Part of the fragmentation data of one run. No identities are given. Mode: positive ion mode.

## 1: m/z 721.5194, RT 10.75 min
159.115 / 3
184.074 / 22
185.079 / 2
339.128 / 2
345.225 / 3
362.279 / 2
528.487 / 2
546.485 / 3
549.490 / 3
583.510 / 4
607.328 / 4
610.361 / 4
660.453 / 5
663.451 / 4
708.543 / 5
717.567 / 3
717.629 / 2
718.447 / 2
718.588 / 4
719.463 / 7
719.625 / 2
721.522 / 100

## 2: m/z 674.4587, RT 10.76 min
182.118 / 9
219.064 / 8
237.081 / 9
239.094 / 14
277.139 / 9
294.136 / 23
312.145 / 8
335.220 / 31
336.219 / 8
361.229 / 10
391.291 / 11
417.306 / 12
421.258 / 29
477.314 / 15
478.339 / 9
529.369 / 19
565.293 / 9
617.401 / 9
655.501 / 9
672.441 / 10
672.545 / 41
674.461 / 100

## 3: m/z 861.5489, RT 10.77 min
149.059 / 13
163.113 / 14
219.175 / 11
415.175 / 100
416.179 / 21
471.238 / 84
472.241 / 23
527.300 / 93
528.304 / 31
563.225 / 19
581.236 / 14
637.299 / 25
638.303 / 12
675.354 / 13
676.352 / 11
693.364 / 62
694.366 / 21
731.417 / 18
732.420 / 16
749.426 / 59
750.427 / 33
861.549 / 19

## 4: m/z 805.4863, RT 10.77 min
149.061 / 17
163.113 / 40
184.074 / 42
309.137 / 17
365.189 / 16
415.175 / 100
416.178 / 26
471.238 / 52
472.245 / 38
527.301 / 75
528.303 / 23
529.309 / 20
563.229 / 15
581.236 / 19
582.236 / 21
637.301 / 53
638.303 / 30
675.354 / 17
693.358 / 43
694.359 / 17
731.419 / 25
732.417 / 21

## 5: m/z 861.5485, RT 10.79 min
149.061 / 10
163.112 / 24
219.175 / 14
415.177 / 100
416.179 / 22
471.240 / 91
472.241 / 22
527.301 / 90
528.304 / 24
563.226 / 13
581.238 / 9
583.362 / 9
619.288 / 9
637.299 / 15
675.352 / 11
693.364 / 33
694.366 / 15
731.417 / 17
732.417 / 8
749.427 / 29
750.428 / 13
861.552 / 15

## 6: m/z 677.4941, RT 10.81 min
128.045 / 1
165.083 / 2
174.087 / 1
207.134 / 2
230.116 / 2
237.088 / 2
251.146 / 2
287.146 / 2
293.174 / 4
294.136 / 5
295.141 / 2
306.181 / 2
391.277 / 3
421.260 / 5
425.354 / 3
432.202 / 1
477.314 / 2
551.378 / 1
592.376 / 2
674.459 / 15
675.466 / 10
677.495 / 100

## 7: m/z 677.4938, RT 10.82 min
150.195 / 2
184.074 / 4
199.098 / 4
232.142 / 2
237.077 / 3
250.141 / 2
293.174 / 2
294.131 / 3
294.180 / 3
295.147 / 2
336.226 / 2
407.239 / 2
477.253 / 2
477.323 / 4
478.274 / 2
533.392 / 2
551.359 / 2
658.819 / 2
673.535 / 2
674.460 / 16
675.458 / 10
677.497 / 100

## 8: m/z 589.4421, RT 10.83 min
137.057 / 3
156.077 / 4
193.051 / 4
199.091 / 2
211.060 / 7
212.060 / 2
213.079 / 3
215.089 / 3
243.121 / 2
294.135 / 2
307.119 / 3
335.221 / 3
337.161 / 2
367.141 / 3
377.190 / 2
391.269 / 2
418.222 / 2
419.245 / 3
463.302 / 5
479.263 / 8
587.462 / 2
589.444 / 100

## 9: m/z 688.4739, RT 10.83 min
187.075 / 8
205.087 / 33
215.072 / 6
223.096 / 10
233.082 / 21
251.093 / 100
252.096 / 16
269.103 / 33
270.106 / 7
325.165 / 11
326.169 / 6
407.167 / 7
459.272 / 11
519.291 / 17
520.292 / 6
571.397 / 6
576.351 / 11
577.347 / 6
579.315 / 8
631.417 / 24
686.460 / 19
688.473 / 74

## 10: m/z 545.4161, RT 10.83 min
142.062 / 3
144.022 / 3
155.066 / 2
171.063 / 4
199.088 / 5
293.135 / 4
319.141 / 2
329.208 / 3
335.222 / 3
419.274 / 6
420.283 / 3
543.385 / 2
543.443 / 5
543.555 / 3
545.419 / 100

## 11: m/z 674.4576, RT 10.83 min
133.086 / 8
165.096 / 9
199.092 / 10
200.107 / 8
205.083 / 8
250.145 / 9
251.089 / 13
251.154 / 10
252.095 / 9
269.098 / 9
291.233 / 9
293.172 / 12
294.133 / 23
326.161 / 9
425.198 / 13
477.318 / 12
478.313 / 11
529.369 / 12
611.475 / 9
655.521 / 11
672.541 / 28
674.460 / 100

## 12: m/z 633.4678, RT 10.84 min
111.040 / 2
112.051 / 1
155.069 / 1
156.077 / 1
171.062 / 1
172.067 / 1
184.103 / 1
200.103 / 1
215.091 / 1
230.111 / 1
259.112 / 2
277.138 / 1
331.185 / 1
381.333 / 1
436.245 / 1
497.896 / 1
507.327 / 1
508.328 / 1
614.392 / 1
629.526 / 1
631.449 / 1
633.471 / 100

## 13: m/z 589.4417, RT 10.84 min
127.038 / 2
156.073 / 2
165.055 / 2
186.086 / 2
193.052 / 3
199.093 / 1
211.061 / 7
212.062 / 1
215.092 / 2
303.163 / 2
307.109 / 1
335.215 / 3
377.196 / 1
391.280 / 2
392.284 / 1
419.238 / 6
420.244 / 1
463.305 / 4
479.262 / 8
531.362 / 4
535.324 / 1
589.444 / 100

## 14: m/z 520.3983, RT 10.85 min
127.146 / 4
149.096 / 13
163.112 / 7
173.093 / 6
177.094 / 5
181.120 / 12
190.126 / 7
191.107 / 8
204.134 / 5
209.121 / 6
232.133 / 6
236.128 / 9
250.144 / 30
251.149 / 10
262.252 / 5
271.152 / 6
272.164 / 5
278.141 / 14
296.148 / 15
408.273 / 11
518.382 / 6
520.400 / 100

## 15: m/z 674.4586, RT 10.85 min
199.091 / 14
208.133 / 13
210.073 / 14
227.133 / 10
237.116 / 12
250.146 / 12
251.150 / 10
252.097 / 14
269.102 / 16
293.174 / 54
294.138 / 17
297.180 / 10
325.172 / 12
421.257 / 11
529.368 / 16
535.396 / 10
611.470 / 18
612.483 / 10
655.513 / 11
671.461 / 15
672.543 / 36
674.460 / 100

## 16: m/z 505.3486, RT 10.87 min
113.042 / 8
281.043 / 16
281.100 / 5
393.227 / 9
449.214 / 7
449.246 / 10
461.358 / 6
465.303 / 5
501.405 / 8
502.404 / 18
503.285 / 7
503.394 / 19
503.468 / 9
505.349 / 100

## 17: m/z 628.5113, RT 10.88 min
121.066 / 23
134.090 / 27
142.058 / 38
142.088 / 30
214.156 / 25
231.199 / 20
262.191 / 29
290.040 / 26
320.112 / 35
359.212 / 23
404.273 / 20
412.283 / 21
432.237 / 60
485.348 / 100
486.339 / 65
507.328 / 21
543.391 / 36
611.495 / 23
625.522 / 31
625.643 / 20
626.575 / 27
628.511 / 99

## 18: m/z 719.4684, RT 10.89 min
184.074 / 28
249.076 / 9
266.277 / 10
421.136 / 12
425.235 / 8
547.315 / 7
549.358 / 14
550.347 / 6
589.336 / 12
590.356 / 7
605.388 / 7
606.332 / 9
607.336 / 14
608.352 / 9
645.397 / 8
646.397 / 10
715.524 / 11
716.566 / 25
717.481 / 7
717.520 / 12
717.569 / 19
719.470 / 100

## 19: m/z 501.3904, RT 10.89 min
141.056 / 6
143.083 / 8
167.036 / 6
169.053 / 13
187.063 / 7
204.922 / 8
241.112 / 6
243.127 / 12
273.113 / 9
371.257 / 7
375.262 / 6
409.306 / 8
441.304 / 5
499.347 / 12
499.417 / 6
501.391 / 100

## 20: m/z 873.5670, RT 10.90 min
184.081 / 9
310.182 / 8
326.173 / 7
336.159 / 8
344.186 / 27
354.168 / 8
372.183 / 13
373.183 / 8
390.190 / 31
391.189 / 11
464.261 / 9
486.273 / 7
490.305 / 7
577.383 / 7
605.396 / 11
700.395 / 7
752.493 / 10
760.430 / 7
812.526 / 12
813.561 / 21
814.557 / 10
873.563 / 100

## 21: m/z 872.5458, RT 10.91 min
184.074 / 4
298.184 / 4
326.177 / 9
344.189 / 7
354.166 / 12
372.177 / 12
390.187 / 13
391.188 / 6
446.260 / 4
605.403 / 7
606.416 / 5
617.313 / 4
700.402 / 5
701.411 / 5
732.550 / 5
756.469 / 5
760.429 / 5
812.527 / 12
813.542 / 13
814.569 / 7
870.589 / 8
872.547 / 100

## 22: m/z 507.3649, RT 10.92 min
193.050 / 6
315.278 / 6
316.797 / 5
395.253 / 4
429.417 / 5
485.820 / 4
505.268 / 4
505.344 / 8
507.368 / 100

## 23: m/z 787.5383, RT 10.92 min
75.905 / 8
146.981 / 9
184.075 / 60
254.155 / 9
256.176 / 21
273.141 / 10
305.148 / 9
309.139 / 12
318.172 / 22
346.162 / 18
347.161 / 10
365.182 / 10
402.239 / 13
705.534 / 10
726.488 / 17
727.520 / 15
728.506 / 17
784.547 / 12
785.501 / 9
785.569 / 10
785.613 / 9
787.534 / 100

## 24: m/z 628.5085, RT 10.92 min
133.085 / 49
142.066 / 95
214.151 / 43
272.702 / 71
291.227 / 78
359.208 / 66
408.200 / 67
485.347 / 71
486.346 / 100
611.483 / 76
612.500 / 51
625.419 / 49
626.392 / 44
626.547 / 44

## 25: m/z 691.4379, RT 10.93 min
161.096 / 7
177.091 / 6
187.076 / 7
189.090 / 6
205.088 / 22
223.095 / 10
233.081 / 32
244.135 / 5
251.092 / 100
252.095 / 12
269.103 / 11
308.150 / 11
516.330 / 8
519.287 / 9
576.349 / 9
628.452 / 15
629.456 / 7
631.414 / 11
632.453 / 11
688.475 / 68
689.477 / 40
691.438 / 95

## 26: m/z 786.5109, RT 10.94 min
184.073 / 25
300.160 / 19
305.150 / 6
310.139 / 5
318.168 / 4
323.162 / 4
328.157 / 5
346.165 / 17
347.167 / 6
364.171 / 5
417.280 / 4
554.345 / 6
666.464 / 6
667.491 / 5
705.539 / 5
726.486 / 12
727.518 / 9
728.508 / 6
731.485 / 4
783.542 / 4
784.575 / 6
786.512 / 100

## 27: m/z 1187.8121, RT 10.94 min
602.438 / 3
605.402 / 100
606.405 / 27
607.406 / 11

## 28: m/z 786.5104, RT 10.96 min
184.073 / 7
254.154 / 9
255.137 / 3
273.149 / 3
282.147 / 4
300.160 / 10
301.163 / 5
318.168 / 10
319.162 / 3
328.154 / 6
346.164 / 25
347.168 / 6
364.178 / 10
554.342 / 3
614.363 / 7
615.368 / 5
666.470 / 4
674.388 / 5
726.489 / 12
727.504 / 7
728.498 / 6
786.513 / 100

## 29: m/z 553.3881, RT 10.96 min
147.120 / 4
192.035 / 4
225.138 / 6
270.274 / 3
282.282 / 3
284.286 / 4
311.289 / 6
550.344 / 3
550.630 / 8
551.367 / 5
551.634 / 10
553.391 / 100

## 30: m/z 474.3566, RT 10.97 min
158.095 / 11
160.112 / 26
161.115 / 11
172.109 / 5
190.160 / 11
206.115 / 14
208.128 / 7
222.112 / 10
250.107 / 12
288.231 / 23
289.234 / 15
304.291 / 8
315.231 / 5
316.230 / 15
317.223 / 5
344.213 / 7
362.229 / 41
363.238 / 14
387.804 / 7
433.313 / 5
472.330 / 5
474.357 / 100

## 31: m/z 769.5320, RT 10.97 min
184.074 / 100
185.078 / 10
305.169 / 7
317.224 / 8
348.179 / 8
361.217 / 7
361.276 / 9
390.214 / 7
420.232 / 10
421.252 / 25
430.292 / 7
478.327 / 12
502.293 / 7
602.438 / 9
605.396 / 16
606.394 / 8
706.533 / 7
709.509 / 7
764.081 / 8
766.569 / 20
767.582 / 16
769.532 / 73

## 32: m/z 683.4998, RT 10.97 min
171.129 / 13
216.137 / 17
244.138 / 16
246.109 / 14
251.096 / 14
262.151 / 18
269.100 / 18
290.135 / 21
308.149 / 74
335.215 / 26
514.311 / 18
516.329 / 20
519.362 / 77
520.372 / 35
520.422 / 14
576.347 / 24
626.437 / 26
627.439 / 14
628.450 / 24
680.484 / 14
680.570 / 17
683.494 / 100

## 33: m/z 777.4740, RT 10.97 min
133.077 / 8
173.065 / 7
184.074 / 100
185.076 / 11
213.093 / 8
258.718 / 7
259.096 / 18
277.106 / 11
278.114 / 10
295.117 / 24
296.130 / 8
342.227 / 12
346.163 / 29
364.182 / 16
420.239 / 18
433.232 / 8
605.397 / 8
639.850 / 8
774.512 / 18
774.626 / 8
775.507 / 29
777.478 / 40

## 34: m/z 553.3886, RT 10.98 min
226.259 / 4
247.212 / 5
271.282 / 6
282.286 / 6
284.294 / 5
311.294 / 4
516.424 / 6
537.529 / 4
539.412 / 4
548.615 / 6
550.620 / 10
551.371 / 16
551.512 / 5
553.390 / 100

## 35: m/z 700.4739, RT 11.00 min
228.140 / 5
246.152 / 5
247.135 / 4
256.134 / 7
257.137 / 4
265.108 / 3
274.144 / 8
292.155 / 9
302.139 / 9
303.142 / 3
320.151 / 35
321.153 / 12
416.206 / 4
476.223 / 3
528.331 / 18
529.331 / 6
584.392 / 3
588.351 / 9
589.353 / 4
640.456 / 21
641.458 / 12
700.476 / 100

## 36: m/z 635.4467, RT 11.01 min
104.091 / 3
151.110 / 4
215.095 / 4
230.110 / 4
264.274 / 3
268.098 / 4
289.162 / 4
337.105 / 4
361.243 / 4
391.178 / 4
409.182 / 5
410.176 / 6
411.199 / 12
507.338 / 4
521.302 / 19
522.318 / 5
523.323 / 11
524.333 / 10
525.341 / 4
632.502 / 6
633.444 / 43
635.448 / 100

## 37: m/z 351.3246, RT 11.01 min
109.108 / 8
177.129 / 7
183.137 / 27
184.144 / 6
212.079 / 8
266.164 / 7
282.161 / 8
293.180 / 5
333.284 / 7
335.326 / 6
349.184 / 15
349.273 / 5
349.314 / 12
351.327 / 100

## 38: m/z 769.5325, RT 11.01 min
124.999 / 8
146.983 / 6
183.913 / 6
184.075 / 100
185.076 / 8
317.223 / 8
318.225 / 7
325.195 / 5
361.275 / 6
371.193 / 5
388.244 / 13
389.251 / 8
421.258 / 13
422.256 / 9
477.314 / 18
551.370 / 6
605.406 / 6
653.459 / 6
701.477 / 6
766.570 / 16
767.570 / 16
769.541 / 40

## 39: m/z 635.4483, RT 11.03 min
151.078 / 7
157.081 / 10
285.100 / 5
297.064 / 5
320.804 / 7
338.275 / 9
355.079 / 7
409.181 / 19
411.194 / 5
494.361 / 8
521.303 / 15
522.317 / 11
524.330 / 18
633.093 / 8
633.365 / 5
633.436 / 100
635.448 / 84

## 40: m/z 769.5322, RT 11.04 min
124.997 / 11
184.074 / 100
185.076 / 6
191.091 / 7
294.273 / 8
318.229 / 6
337.103 / 14
345.217 / 12
346.222 / 8
359.263 / 6
388.249 / 20
389.249 / 9
421.251 / 14
422.250 / 10
477.317 / 7
502.289 / 6
661.491 / 6
700.471 / 7
701.487 / 6
766.571 / 38
767.581 / 18
769.538 / 69

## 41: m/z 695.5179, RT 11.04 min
165.054 / 14
173.060 / 14
228.138 / 37
246.149 / 23
256.133 / 51
274.143 / 69
292.156 / 20
302.140 / 36
317.175 / 13
320.150 / 100
376.210 / 23
394.221 / 25
416.202 / 22
445.257 / 13
506.346 / 41
528.329 / 79
588.349 / 41
618.472 / 15
619.472 / 12
640.453 / 88
692.516 / 28
693.456 / 14

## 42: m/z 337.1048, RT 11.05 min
107.088 / 6
124.084 / 5
269.261 / 6
293.165 / 8
322.317 / 8
334.339 / 5
335.227 / 8
335.329 / 15
337.105 / 100

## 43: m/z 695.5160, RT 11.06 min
173.059 / 12
228.139 / 16
246.148 / 23
256.135 / 41
258.147 / 12
274.144 / 45
292.156 / 41
302.136 / 27
320.150 / 100
376.206 / 12
394.225 / 14
416.203 / 14
445.253 / 22
476.231 / 10
506.343 / 26
507.347 / 18
519.366 / 17
528.333 / 37
588.352 / 43
640.455 / 93
691.519 / 31
692.508 / 35

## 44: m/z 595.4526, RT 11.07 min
190.127 / 6
223.152 / 8
225.052 / 8
236.129 / 6
264.138 / 7
300.052 / 6
305.120 / 6
306.756 / 8
309.329 / 6
310.320 / 6
312.335 / 8
313.196 / 12
314.200 / 7
455.338 / 7
481.277 / 7
536.434 / 6
593.382 / 13
595.458 / 100

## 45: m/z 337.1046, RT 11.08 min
93.061 / 6
165.101 / 6
219.203 / 6
256.270 / 4
279.313 / 5
328.952 / 5
335.177 / 4
335.224 / 5
335.270 / 4
335.328 / 33
337.105 / 100

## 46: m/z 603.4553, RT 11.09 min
123.080 / 6
151.044 / 6
177.090 / 4
193.120 / 8
194.110 / 5
207.065 / 8
225.074 / 8
226.081 / 5
295.179 / 6
367.247 / 4
378.192 / 7
433.254 / 8
477.317 / 6
490.316 / 12
492.317 / 4
493.275 / 4
495.276 / 5
519.372 / 7
520.361 / 6
600.422 / 7
601.457 / 12
603.458 / 100

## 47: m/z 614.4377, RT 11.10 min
221.047 / 1
239.088 / 1
335.129 / 1
372.180 / 3
390.189 / 12
391.191 / 3
428.241 / 1
446.255 / 2
477.304 / 1
481.337 / 1
502.314 / 29
503.314 / 8
504.326 / 1
558.376 / 2
614.440 / 100

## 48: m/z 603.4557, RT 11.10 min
107.086 / 5
111.042 / 5
156.076 / 4
179.071 / 5
199.093 / 5
207.064 / 9
225.078 / 10
300.166 / 5
337.152 / 3
378.203 / 4
433.246 / 4
455.342 / 5
490.313 / 5
491.299 / 4
527.396 / 9
600.434 / 16
600.541 / 5
601.457 / 10
601.592 / 3
603.459 / 100

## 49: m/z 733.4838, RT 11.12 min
184.074 / 9
230.113 / 4
261.079 / 5
264.188 / 4
279.085 / 8
337.097 / 5
449.213 / 9
509.222 / 5
561.345 / 19
562.342 / 10
618.413 / 5
621.361 / 12
622.380 / 6
669.442 / 4
673.461 / 14
674.459 / 16
675.484 / 4
730.529 / 8
730.579 / 7
731.529 / 4
731.579 / 5
733.486 / 100

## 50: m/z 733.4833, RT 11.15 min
146.117 / 4
184.074 / 8
207.101 / 3
217.086 / 3
235.101 / 4
279.086 / 5
337.079 / 3
337.108 / 4
449.217 / 5
450.224 / 3
561.339 / 10
562.344 / 7
603.348 / 4
618.411 / 5
621.359 / 4
622.361 / 7
673.461 / 16
673.526 / 9
674.461 / 8
730.526 / 11
731.526 / 9
733.486 / 100

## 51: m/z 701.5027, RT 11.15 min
184.074 / 8
226.130 / 4
301.160 / 4
302.140 / 5
320.151 / 5
337.101 / 5
337.282 / 6
375.194 / 4
416.224 / 4
459.319 / 13
460.313 / 4
488.315 / 5
489.299 / 7
505.326 / 4
528.331 / 5
557.314 / 4
588.347 / 4
589.384 / 10
590.381 / 8
640.458 / 8
669.451 / 4
701.505 / 100

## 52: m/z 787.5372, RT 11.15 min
149.132 / 8
174.111 / 8
184.075 / 41
263.124 / 8
268.143 / 8
300.162 / 24
305.144 / 12
335.058 / 8
346.167 / 19
364.173 / 8
390.170 / 7
464.286 / 7
502.247 / 10
593.418 / 17
594.418 / 10
705.538 / 15
727.462 / 8
727.518 / 26
728.531 / 9
729.575 / 8
731.501 / 8
787.543 / 100

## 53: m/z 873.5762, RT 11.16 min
157.119 / 6
304.159 / 5
327.176 / 8
332.142 / 7
344.188 / 7
368.194 / 5
372.188 / 8
390.197 / 8
391.193 / 12
405.257 / 6
423.249 / 6
434.247 / 7
483.271 / 7
507.298 / 12
619.443 / 9
754.542 / 7
812.511 / 5
813.555 / 15
814.556 / 6
815.550 / 10
871.677 / 8
873.577 / 100

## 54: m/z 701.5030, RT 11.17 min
184.074 / 11
201.128 / 6
247.137 / 11
256.137 / 8
274.143 / 20
302.137 / 8
303.141 / 7
306.220 / 11
320.148 / 21
416.208 / 7
431.247 / 10
433.234 / 7
438.306 / 6
459.321 / 25
487.316 / 7
488.303 / 20
528.320 / 9
589.383 / 23
640.452 / 14
669.434 / 6
699.537 / 6
701.506 / 100

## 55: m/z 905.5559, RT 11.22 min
269.115 / 9
285.117 / 11
303.121 / 8
331.113 / 29
349.126 / 38
350.135 / 21
370.171 / 8
406.187 / 15
423.200 / 13
711.040 / 8
733.398 / 8
735.374 / 9
785.526 / 11
841.602 / 9
842.571 / 11
843.573 / 15
845.531 / 8
846.542 / 11
901.598 / 10
902.602 / 85
903.601 / 46
905.556 / 100

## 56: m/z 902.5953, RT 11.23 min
231.119 / 8
257.115 / 7
275.129 / 7
303.124 / 15
342.167 / 10
349.125 / 22
367.137 / 6
405.185 / 13
406.186 / 17
421.256 / 6
730.450 / 8
733.415 / 7
733.477 / 7
839.568 / 8
842.576 / 14
845.535 / 17
846.559 / 7
899.497 / 8
899.597 / 34
899.739 / 7
900.588 / 29
902.597 / 100

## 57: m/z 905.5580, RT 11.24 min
257.115 / 8
285.115 / 11
287.126 / 8
303.123 / 7
309.126 / 10
314.170 / 8
331.120 / 10
349.130 / 31
361.188 / 8
406.183 / 11
423.197 / 8
787.515 / 8
789.458 / 8
842.574 / 15
843.587 / 12
844.577 / 8
845.534 / 11
846.549 / 11
901.584 / 9
902.596 / 65
903.599 / 57
905.561 / 100

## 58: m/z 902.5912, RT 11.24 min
263.124 / 7
321.134 / 11
331.119 / 17
349.127 / 32
350.139 / 17
367.137 / 15
388.179 / 9
406.187 / 11
673.393 / 8
731.453 / 8
733.401 / 14
785.509 / 12
786.503 / 10
840.565 / 13
842.578 / 25
843.581 / 13
844.573 / 8
845.533 / 17
846.547 / 11
899.597 / 37
900.588 / 34
902.596 / 100

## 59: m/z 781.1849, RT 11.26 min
184.075 / 63
223.062 / 12
225.048 / 9
268.003 / 8
281.050 / 15
301.066 / 16
333.171 / 7
337.106 / 27
338.107 / 19
355.069 / 9
356.071 / 8
359.031 / 9
372.104 / 8
430.094 / 8
445.128 / 8
446.117 / 9
447.115 / 14
652.453 / 8
705.527 / 9
777.561 / 11
778.567 / 10
781.185 / 100

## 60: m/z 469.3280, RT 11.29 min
157.105 / 3
466.302 / 4
466.360 / 4
467.261 / 2
469.330 / 100

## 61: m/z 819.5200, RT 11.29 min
184.076 / 36
203.108 / 12
231.103 / 17
259.098 / 14
265.106 / 10
283.117 / 14
305.100 / 26
306.109 / 15
323.113 / 54
333.169 / 10
420.192 / 10
649.385 / 11
703.426 / 12
707.390 / 10
756.555 / 12
759.498 / 34
760.507 / 15
761.517 / 11
816.555 / 57
817.560 / 32
817.676 / 10
819.520 / 100

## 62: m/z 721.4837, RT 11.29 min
109.100 / 8
125.025 / 9
159.120 / 8
184.076 / 17
221.084 / 21
223.092 / 9
247.057 / 11
249.078 / 21
267.088 / 29
285.097 / 11
322.227 / 10
495.261 / 11
549.339 / 17
550.357 / 16
607.345 / 12
609.348 / 8
661.452 / 24
662.470 / 9
663.464 / 9
718.463 / 12
719.472 / 81
721.484 / 100

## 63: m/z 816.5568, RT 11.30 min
184.076 / 10
207.133 / 10
231.099 / 10
259.096 / 26
277.111 / 17
305.104 / 26
323.113 / 37
324.115 / 10
379.175 / 11
445.247 / 10
647.379 / 18
700.473 / 10
704.441 / 12
753.530 / 14
755.546 / 10
756.547 / 12
759.510 / 25
760.499 / 12
761.505 / 11
813.563 / 35
814.548 / 45
816.557 / 100

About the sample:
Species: Tunicata
Mass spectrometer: Bruker Maxis qTOF
Preparation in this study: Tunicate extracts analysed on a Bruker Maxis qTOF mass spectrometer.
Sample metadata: material: tunicate extract; method: Bruker Maxis qTOF; setting: South Africa marine collection
Study: South African Tunicate Collection
Accession: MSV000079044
